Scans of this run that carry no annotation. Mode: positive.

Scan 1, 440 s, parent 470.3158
mz,intensity
283.2631,999
284.2664,229
239.2372,117
138.8732,76
89.0606,74
470.3136,73
85.1013,54
357.2847,52
377.2134,48
95.0873,47
355.7489,43
83.0849,42
467.8452,41
219.1822,40
210.1124,38
455.2920,37
411.3051,34
146.0959,32
155.0990,30
188.1058,30
328.3893,30

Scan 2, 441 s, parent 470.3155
mz,intensity
283.2627,999
284.2660,206
470.3169,122
239.2384,115
133.0878,96
109.1020,74
95.0849,56
377.2159,56
177.1135,55
467.3046,52
121.1023,49
166.0878,44
467.8057,44
229.1562,40
333.1892,37
322.3027,37
415.3615,37
144.0770,35
219.2064,33
243.1490,33
193.1931,32
221.1411,32

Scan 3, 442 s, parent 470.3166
mz,intensity
283.2675,999
284.2710,238
95.0837,197
468.2925,134
468.3829,129
467.3027,115
159.0861,99
285.2703,99
175.1126,93
351.7402,90
206.0942,88
342.2639,88
125.0931,85
133.0881,85
178.1169,85
450.3702,85
163.1463,82
205.0810,82
205.1008,82
323.3049,82
171.1338,79
406.2415,79

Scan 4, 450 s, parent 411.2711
mz,intensity
411.2735,999
124.1336,82
203.1413,49
156.1409,40
358.3376,38
168.0828,37
293.1446,37
395.3328,35
370.3211,31
233.0830,30
299.2030,30
395.3895,30

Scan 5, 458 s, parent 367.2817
mz,intensity
133.0986,999
145.1022,614
149.1397,596
81.0678,561
151.0949,561
162.1388,543
235.2473,526
166.1537,456
193.1962,456
147.1171,421
285.0085,421
251.2368,350
203.1786,316
365.2834,316

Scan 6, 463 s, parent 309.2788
mz,intensity
309.2762,999
95.0825,173
214.8763,112
85.0888,85
113.0614,85
135.1160,82
200.8609,77
274.0896,72
204.8875,69
275.1941,69
181.0987,64
218.8587,64
152.0685,56
267.1214,53
97.1022,50

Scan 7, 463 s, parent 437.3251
mz,intensity
437.3227,999
98.9842,159
116.9948,29
435.3519,14
435.3047,12
118.0851,11
275.2378,10
315.6794,10
232.0204,10
235.2353,8
321.3053,8
421.3848,8
424.8748,8
324.2935,7
119.0938,7
109.0765,7
242.9344,7
137.1291,6
151.0949,6
166.0833,6
354.2495,6
377.2578,6

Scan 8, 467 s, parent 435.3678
mz,intensity
98.9839,999
283.2605,133
197.0138,121
255.2324,105
116.9916,77
135.1169,63
275.0697,53
317.2761,50
122.0932,47
321.1708,42
280.2364,41
223.1170,39
228.9933,39
179.0986,38
205.1976,38
271.2003,36
178.9980,35
310.2355,35
256.1371,33
433.2985,33
174.0912,32
369.2279,32

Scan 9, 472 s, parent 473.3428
mz,intensity
311.2944,999
133.0846,312
312.2980,203
89.0577,163
177.1090,126
171.1377,115
131.0686,70
199.1690,69
299.2655,62
115.1122,61
199.1283,59
470.3567,56
313.2971,50
324.3292,47
117.0900,46
310.1909,46
309.1931,45
134.0907,44
221.1419,43
143.1038,42
265.1631,42
107.0716,41

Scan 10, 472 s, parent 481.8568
mz,intensity
311.2938,999
312.2991,278
166.0886,191
133.0859,166
463.3997,129
87.0424,122
232.1396,97
240.1535,95
120.0822,88
117.0944,83
191.1089,78
175.1337,71
85.1020,68
144.0754,68
207.1192,68
317.2831,64
480.3386,64
343.2477,63
93.0683,61
219.1323,59
123.1189,58
436.3715,58

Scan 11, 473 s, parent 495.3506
mz,intensity
311.2943,999
133.0846,261
312.2991,203
89.0594,171
177.1102,112
87.0428,65
155.0995,59
81.0696,31
221.1392,30

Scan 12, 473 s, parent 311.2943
mz,intensity
311.2963,999
309.2780,175
270.2781,164
111.1131,146
83.0847,144
97.0997,141
273.2493,103
175.1471,92
232.0748,92
207.1662,89
101.0396,86
179.0717,83
95.0831,72
309.1242,72
153.1237,66
179.1722,66
256.1766,66
165.1310,63
201.1623,63
154.1265,60
273.2718,60
275.2832,60

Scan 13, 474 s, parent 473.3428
mz,intensity
311.2946,999
312.2990,327
89.0605,174
95.0846,127
177.1124,114
117.0913,85
471.3246,68
133.0853,67
313.2989,60
127.1488,53
227.1996,50
97.0992,48
87.0386,46
175.1295,44
115.1124,42
125.1292,42
220.1806,40
211.8437,38
168.0949,37
173.1540,37
132.0784,34
219.1238,32

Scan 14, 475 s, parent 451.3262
mz,intensity
311.2955,999
177.1115,237
312.2979,199
89.0576,193
133.0892,183
240.2529,75
98.9837,58
132.0741,58
318.1843,56
433.3337,56
95.0840,54
267.2697,54
221.1439,50
271.2139,50
417.3702,50
83.0846,48
327.2040,48
86.0930,46
175.0954,44
207.0982,44
227.1974,42
309.1904,42

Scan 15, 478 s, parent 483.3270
mz,intensity
483.3317,999
313.2707,119
89.0601,68
361.3240,54
241.1245,51
348.2471,51
467.8298,49
215.1275,47
311.2951,47
83.0831,44
481.2409,44
481.4142,43
374.2798,36
185.1373,33
310.3081,32
430.7135,31
97.0833,29
173.1488,29
87.0410,28
253.2142,26
337.3151,26
195.1234,25

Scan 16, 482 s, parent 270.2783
mz,intensity
270.2808,999
84.0805,93
205.8721,87
98.0879,79
151.1475,59
230.2497,59
97.1022,56

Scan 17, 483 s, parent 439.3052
mz,intensity
439.3019,999
98.9826,213
116.9893,188
121.1028,100
156.1250,97
81.0677,85
422.4001,85
187.1468,80
153.0874,71
114.1383,63
236.1471,60
253.1743,51
399.1507,48

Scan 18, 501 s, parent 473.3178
mz,intensity
361.1917,999
473.3181,995
417.2579,928
305.1313,588
249.0662,540
418.2603,226
362.1935,180
471.3298,112
306.1302,100
147.1169,82
363.2081,73
173.0333,55
250.0668,48
229.0953,44
115.0552,40
270.7008,35
411.3513,33
174.0486,32
362.0852,31
457.3383,31

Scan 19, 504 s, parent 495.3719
mz,intensity
475.4008,999
352.8516,940
493.3520,921
98.9829,862
81.0674,745
89.0615,745
166.0984,686
291.2169,686
425.0112,627
187.0433,588
492.4659,568
456.2465,529
139.1131,510
155.0089,510
457.3238,510
435.3688,490
351.2083,470
433.3208,470
493.5361,470
137.1295,451
353.2702,451
133.0884,431

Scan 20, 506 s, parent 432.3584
mz,intensity
98.9828,999
432.3557,380
116.9947,274
191.1055,236
192.1091,195
167.0708,180
351.1856,165
267.1771,160
164.0784,157
152.0839,122
163.1097,117
430.3767,109
325.3094,107
399.8536,99
135.0793,94
281.1220,91
217.0849,89
121.0638,86
289.1745,86
197.0112,84
165.0522,81
333.2812,79

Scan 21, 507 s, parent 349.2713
mz,intensity
349.2733,999
293.2106,274
123.0804,256
136.0813,87
289.2105,87
195.1148,84
262.2221,79
173.1299,76
331.2662,73
249.1442,70
235.0804,64
264.2667,58
275.2051,58
233.1893,52
135.1182,50

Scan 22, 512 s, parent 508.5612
mz,intensity
256.2641,999
117.0896,540
311.2951,524
339.2932,500
284.3090,287
329.3286,287
491.4300,278
177.1279,254
505.3157,254
506.5022,254
89.0628,246
135.0988,246
142.0255,229
369.3588,221
98.9847,213
175.1335,213
108.0828,205
204.1600,205
233.1757,205
283.2654,197
471.3484,197
111.1148,180

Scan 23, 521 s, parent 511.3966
mz,intensity
511.3992,999
508.5458,690
509.5477,348
227.2007,102
256.2597,56
339.2938,37
175.1395,35
133.0807,34
508.4673,34
137.1081,32
259.2422,32
311.3210,31
509.2724,28
283.2639,28
234.1919,27
284.2977,22
341.3301,22
508.3596,21
509.3248,21

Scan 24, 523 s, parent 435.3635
mz,intensity
98.9831,999
116.9949,165
433.2965,107
267.1749,46
194.9964,42

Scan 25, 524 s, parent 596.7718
mz,intensity
175.1330,999
117.0901,752
87.0434,690
117.0527,548
233.1763,548
99.0796,513
131.1027,420
310.3077,318
227.2011,265
144.1026,261
594.4708,208
173.1486,203
277.2141,203
263.2410,199
115.1080,195
487.3546,195
157.1261,186
167.1333,181
291.2258,181
573.3964,177
152.9375,168
228.2096,168

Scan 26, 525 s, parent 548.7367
mz,intensity
117.0903,999
175.1316,750
176.1342,219
199.1700,212
255.2266,156
311.2876,154
118.0981,144
262.1965,132
233.1711,110
546.4029,107
228.2063,105
227.2013,102
425.3354,85
465.3477,85
101.0607,80
533.4813,80
309.1877,71
407.8043,71
528.4910,71
204.0946,66
545.4222,66
321.0669,63

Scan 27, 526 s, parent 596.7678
mz,intensity
117.0897,999
233.1764,778
86.0597,669
144.1042,238
310.3107,236
175.1294,231
81.0311,205
593.5977,197
101.0915,140
175.1021,118
311.3189,106
227.1974,101
117.0562,94
419.3734,94
213.0073,91
115.0762,89
193.1133,89
313.3309,87
176.1367,84
197.1212,84
291.2172,84
205.1639,79

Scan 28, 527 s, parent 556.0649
mz,intensity
553.4083,999
554.4122,555
117.0893,400
233.1717,262
175.1334,249
81.0306,248
273.2019,163
186.1229,154
291.2192,124
204.1498,111
264.2717,103
539.4811,99
133.0874,90
448.2971,85
255.1571,76
114.9470,72
195.1397,71
157.1220,69
201.1642,69
175.1543,67
176.1439,67
81.0680,65

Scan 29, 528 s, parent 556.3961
mz,intensity
175.1323,999
117.0891,742
215.1469,420
553.4044,297
233.1732,276
186.1249,243
81.0313,209
108.0867,192
177.1153,162
173.1225,146
255.1546,139
554.4067,134
332.2112,132
137.1030,111
500.4233,102
146.1098,95
553.3159,95
256.2426,93
115.0724,90
537.3990,88
84.0490,81
147.1168,76

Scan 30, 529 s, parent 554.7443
mz,intensity
117.0905,999
215.1485,577
175.1304,423
233.1723,289
81.0304,237
146.1104,226
186.1209,203
177.1169,158
234.1773,136
204.1505,122
137.1313,120
320.2365,111
221.1567,108
139.1517,95
390.2538,93
227.1975,90
429.2807,90
99.0810,88
371.2308,84
123.1189,81
159.1032,77
166.0946,77

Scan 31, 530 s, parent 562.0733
mz,intensity
282.2779,999
310.3117,662
559.3769,257
559.4779,190
117.0896,189
327.3381,185
299.3034,166
560.4775,157
311.3076,138
309.3206,117
560.3856,106
81.0688,90
175.1350,90
244.1593,88
281.3024,81
99.0786,79
283.2761,77
87.0449,73
215.1438,73
560.3435,69
541.4619,66
282.3306,63

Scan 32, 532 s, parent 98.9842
mz,intensity
98.9832,999
95.8482,110

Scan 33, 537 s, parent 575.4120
mz,intensity
117.0915,999
175.1337,519
233.1733,410
186.1199,303
215.1479,259
81.0301,206
99.0821,186
115.0751,175
146.1139,155
429.2936,137
108.0856,135
273.1812,126
258.1983,122
313.2035,115
291.2148,113
176.1321,111
572.4202,104
87.0421,97
331.2136,97
557.4960,97
573.3672,97
371.2425,93

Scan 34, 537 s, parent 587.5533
mz,intensity
587.5453,999
586.0488,277
117.0903,179
558.0142,169
585.4589,169
352.2457,159
81.0287,114
348.2477,114
119.0807,112
363.0627,94
584.5786,92
496.7334,90
584.7290,86
145.0903,80
115.0728,79
115.1139,77
409.3639,77
284.2786,75
531.2534,75
161.1134,73
329.2407,73
416.6903,73

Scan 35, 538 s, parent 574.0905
mz,intensity
117.0913,999
186.1254,267
175.1323,247
233.1760,220
215.1434,218
557.4925,139
108.0842,128
115.0713,118
273.1722,107
185.1169,92
118.0952,86
157.1242,86
571.4194,81
425.3472,78
558.5077,78
244.1700,71
429.2923,71
146.1115,65
251.2068,61
253.8475,61
213.1532,60
288.2151,60

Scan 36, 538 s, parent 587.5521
mz,intensity
587.5456,999
586.0449,127
175.1338,70
115.1105,64
236.2394,63
367.2751,63
117.0771,60
570.5031,60
200.1317,57
334.2444,56
152.0586,54
366.2637,54
558.0095,54
584.4794,54
585.4611,53
451.3873,50
199.1288,49
266.9304,49
291.2112,49
352.2531,47
193.1965,46
321.1978,46

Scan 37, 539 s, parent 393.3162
mz,intensity
393.3178,999
253.1550,113
228.1887,107
269.1878,90
268.1731,82
151.0925,65
165.1299,65
317.1187,65
125.1324,61
214.0829,52
209.1297,50
377.1191,50
149.0210,48
283.2453,48
349.2497,46
187.1421,44
285.2654,42
377.2944,42
391.3709,34

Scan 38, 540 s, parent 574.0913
mz,intensity
117.0897,999
233.1777,397
175.1326,293
186.1226,293
215.1424,246
81.0289,226
557.5076,194
115.0719,172
291.2186,164
571.4111,162
166.1264,139
108.0856,127
76.0755,120
273.1913,105
244.1583,100
204.1544,95
118.0927,75
554.4892,74
429.2908,72
240.8350,69
251.1842,67
313.2088,67

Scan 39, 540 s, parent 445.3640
mz,intensity
443.3345,999
443.2902,799
445.3588,683
400.3602,475
307.2984,433
151.1187,383
231.1299,358
94.0736,308
193.0687,308
378.3238,300
245.1466,283
189.1295,275
123.1188,266
193.1576,266
85.1022,241
95.0833,233
139.0778,233
145.0976,233
403.3232,233
114.0537,225
123.0815,225
153.1621,225

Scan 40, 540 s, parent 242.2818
mz,intensity
242.2833,999
85.1011,107
198.1925,38

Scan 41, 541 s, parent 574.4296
mz,intensity
117.0915,999
175.1319,574
81.0303,479
233.1714,472
99.0789,416
186.1233,383
215.1476,288
273.1852,252
244.1693,206
389.2585,195
557.4669,160
244.1382,153
115.0739,151
187.1271,151
371.2380,131
571.4040,129
252.2361,115
110.1037,113
157.1053,111
185.9270,109
253.8462,109
558.4939,102

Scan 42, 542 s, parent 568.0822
mz,intensity
310.3105,999
282.2792,939
565.5681,901
566.5717,441
311.3137,233
283.2819,218
299.3053,200
327.3377,184
117.0905,156
175.1324,154
281.2993,149
309.3257,137
233.1738,82
328.3403,53
146.1114,50
300.3127,47
312.3147,35
204.1558,33
291.2154,32

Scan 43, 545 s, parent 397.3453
mz,intensity
397.3506,999
322.2555,88
395.3398,79
101.0167,76
152.0793,76
227.1526,71
157.0985,68
229.1600,68
317.1640,68
95.0762,62
284.8099,62
177.1293,59
394.3368,53
199.0617,50
239.2306,50
133.1003,47
354.2351,47

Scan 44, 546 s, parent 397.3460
mz,intensity
397.3429,999
395.3394,181
83.0869,144
97.0630,127
217.1920,124
157.0989,112
313.2545,102
123.0776,97
165.1203,85
309.2780,85
172.1208,82
395.3055,82
109.0660,77
278.2849,72
163.1087,70
395.2720,67
195.1995,65
287.2258,65
327.2659,60
175.1042,57
196.1211,55
379.2664,55

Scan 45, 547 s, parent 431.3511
mz,intensity
98.9839,999
431.3539,654
167.0704,208
429.3694,200
165.0891,135
429.2821,87
191.1079,82
151.0746,64
85.1000,53
179.0728,53
165.0553,49
133.0828,46
119.0855,44
414.3410,42
207.1081,39
319.2210,37
189.0994,37
191.0715,37
167.0235,33
205.1259,33
217.1234,32
311.3030,32

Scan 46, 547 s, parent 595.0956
mz,intensity
117.0918,999
175.1340,247
236.2367,217
81.0304,211
310.3219,204
215.1458,171
233.1735,164
118.0934,145
108.0869,120
176.1341,120
592.4830,112
313.2036,110
505.3450,107
204.1514,101
283.2628,97
177.1310,88
244.1608,88
355.3759,84
309.3329,80
429.2818,80
299.0635,78
273.1839,76

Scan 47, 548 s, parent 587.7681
mz,intensity
117.0908,999
175.1316,774
586.0513,356
291.2186,290
334.2415,231
99.0838,225
233.1849,225
584.4501,220
118.0982,214
146.1094,214
108.0871,211
352.2502,206
204.1507,200
558.0204,192
585.4623,167
124.0071,150
585.4072,150
160.1086,145
366.2594,145
234.1867,122
229.1987,114
91.0655,111

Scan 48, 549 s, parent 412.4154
mz,intensity
412.4185,999
205.1204,96
327.2653,78
85.1025,75
410.4731,75
300.2561,73
91.0224,68
123.0453,66
338.3438,66
304.1838,63
147.1192,59
178.0747,59
177.1632,56
197.1395,56
199.1512,56
369.3947,56
82.9449,49
175.0473,42
211.1527,42
399.2697,42
201.1599,38
361.3889,38

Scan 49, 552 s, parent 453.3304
mz,intensity
453.3357,999
187.0376,528
397.6981,174
188.0375,153
163.1459,136
451.4124,136
212.1682,119
414.2391,119
98.9848,116
331.1801,109
205.0526,102
144.1039,89
169.0363,85
244.2093,85
313.2758,82
181.1631,78
205.1104,72
383.1268,72
387.2274,68
215.1603,55

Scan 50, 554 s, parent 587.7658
mz,intensity
117.0906,999
175.1338,988
233.1767,318
146.1123,221
291.2149,203
108.0869,173
334.2407,171
264.2673,158
567.5051,147
115.0782,138
352.2523,121
586.0313,112
584.3954,95
131.0719,93
378.4408,87
124.0764,80
210.7978,80
352.2119,80
310.3093,78
558.0098,78
349.2693,71
584.4301,71

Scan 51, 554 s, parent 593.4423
mz,intensity
117.0896,999
175.1331,695
233.1789,336
215.1436,307
186.1242,233
273.1876,207
310.3063,190
291.2203,174
334.2452,150
234.1783,140
115.0741,129
146.1112,128
244.1711,128
81.0330,126
264.2645,124
590.4876,121
131.0705,116
349.2581,110
576.5655,109
157.1134,102
227.2053,97
279.2029,95

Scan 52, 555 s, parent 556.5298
mz,intensity
556.5331,999
538.5204,460
270.2778,248
539.5208,227
252.2654,156
520.5145,108
271.2862,86
554.4257,78
288.2923,72
240.2687,60
294.2802,45
540.5249,42
553.8486,42
124.0853,40
521.5070,37
554.3684,33
203.1248,32
179.1791,31
226.2530,30
535.5096,28
554.8291,25
227.1973,25

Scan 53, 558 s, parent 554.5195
mz,intensity
538.5206,999
270.2746,910
536.5138,754
282.2836,635
520.5099,478
539.5251,468
252.2667,453
264.2765,422
537.5204,375
521.5176,328
551.5200,307
266.2856,286
313.2718,286
240.2668,255
252.2417,255
121.1020,239
178.1216,239
227.2044,224
123.1198,213
535.5378,198
95.0837,187
272.2557,177

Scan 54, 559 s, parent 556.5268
mz,intensity
556.5322,999
538.5204,542
554.5135,384
536.5038,379
539.5200,330
270.2786,318
520.5071,229
252.2688,118
282.2759,85
553.8521,79
286.2773,78
288.2929,76
89.0569,71
135.1138,67
264.2682,67
540.5189,65
284.2946,64
102.0693,61
537.5056,60
554.4289,59
87.0428,57
554.4661,57

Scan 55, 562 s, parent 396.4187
mz,intensity
396.4216,999
111.1141,42
97.0635,38
172.1696,32
200.2007,27
228.2297,27
97.1034,26
109.0585,24
116.1059,24
366.2155,22
87.0420,22
199.0719,20
125.1314,19
173.1369,19
187.1531,19
328.2622,19
367.4283,19
99.1140,18
133.0992,16
198.0870,16
354.9758,16
110.0692,15

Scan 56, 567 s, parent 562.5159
mz,intensity
559.3861,999
282.2791,770
310.3104,560
544.5109,413
560.3835,365
264.2670,253
559.5202,195
95.0863,184
327.3286,176
309.3270,168
262.2537,160
560.3434,125
311.3117,123
515.3200,117
526.5034,115
560.5136,99
328.3356,91
236.2377,88
545.5036,88
203.1043,83
559.2488,83
280.2645,80

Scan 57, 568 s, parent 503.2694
mz,intensity
457.2774,999
501.3272,944
501.3828,588
337.1693,452
255.1385,383
477.5776,383
111.1156,370
219.1375,370
121.0110,356
118.0844,328
264.2720,315
500.8961,315
307.1962,301
192.1837,287
265.2785,287
399.2257,287
465.3985,287
311.2994,260
483.3331,246
501.2908,233
369.2123,219
496.5169,219

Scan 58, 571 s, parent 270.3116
mz,intensity
270.3118,999
202.1470,134
90.0558,69
85.0977,46

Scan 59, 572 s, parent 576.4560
mz,intensity
573.3690,999
177.1668,628
175.1493,566
572.8817,494
574.3954,463
157.1257,371
391.3703,371
282.2838,360
325.2873,319
528.3616,257
313.2852,247
166.1726,237
272.0780,237
287.1553,237
490.4716,237
527.3653,237
306.2236,227
499.1631,227
524.4466,216
323.2615,206
471.1505,206
515.4562,206

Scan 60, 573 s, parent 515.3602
mz,intensity
515.3560,999
512.5043,137
512.3959,102
84.0428,73
383.4692,73
473.4697,66
494.4944,58
98.9804,53
469.3140,51
117.0908,47
349.1021,40
513.3232,40
173.1330,38
378.3813,38
296.1884,35

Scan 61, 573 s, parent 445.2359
mz,intensity
443.3307,999
399.2390,414
386.7364,154
341.1867,126
181.0790,118
107.0869,114
190.0285,111
442.3793,111
443.2241,107
400.2462,103
326.2766,99
382.3675,95
192.1110,87
319.3303,87
313.1786,83
428.9505,83
443.4017,83
403.1290,79

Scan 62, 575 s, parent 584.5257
mz,intensity
524.5095,999
584.5283,540
252.2705,237
566.5161,186
581.3363,153
582.5695,136
558.0155,125
582.3715,125
582.8739,125
581.5229,120
120.9092,117
565.4293,111
407.2734,97
565.5460,97
133.0982,95
285.2732,92
582.1749,92
263.2543,89
582.3246,89
165.0603,86
236.2380,86
178.1630,83

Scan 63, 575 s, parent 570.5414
mz,intensity
570.5463,999
284.2963,632
552.5345,537
553.5433,259
266.2851,192
567.4447,170
510.4940,134
254.2834,114
568.5692,106
550.3752,103
567.4883,103
121.1033,100
107.0875,97
568.4151,95
567.3577,86
567.5754,81
242.2475,78
270.9864,78
311.2914,78
470.2144,78
227.2000,75
298.3226,75

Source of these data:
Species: Homo sapiens
MS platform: maXis
Preparation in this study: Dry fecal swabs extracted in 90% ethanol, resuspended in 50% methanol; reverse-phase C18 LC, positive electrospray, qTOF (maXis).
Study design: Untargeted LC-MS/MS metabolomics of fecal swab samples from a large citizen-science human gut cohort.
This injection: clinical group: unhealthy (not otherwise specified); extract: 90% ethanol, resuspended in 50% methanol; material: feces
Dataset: AmericanGut3K dataset
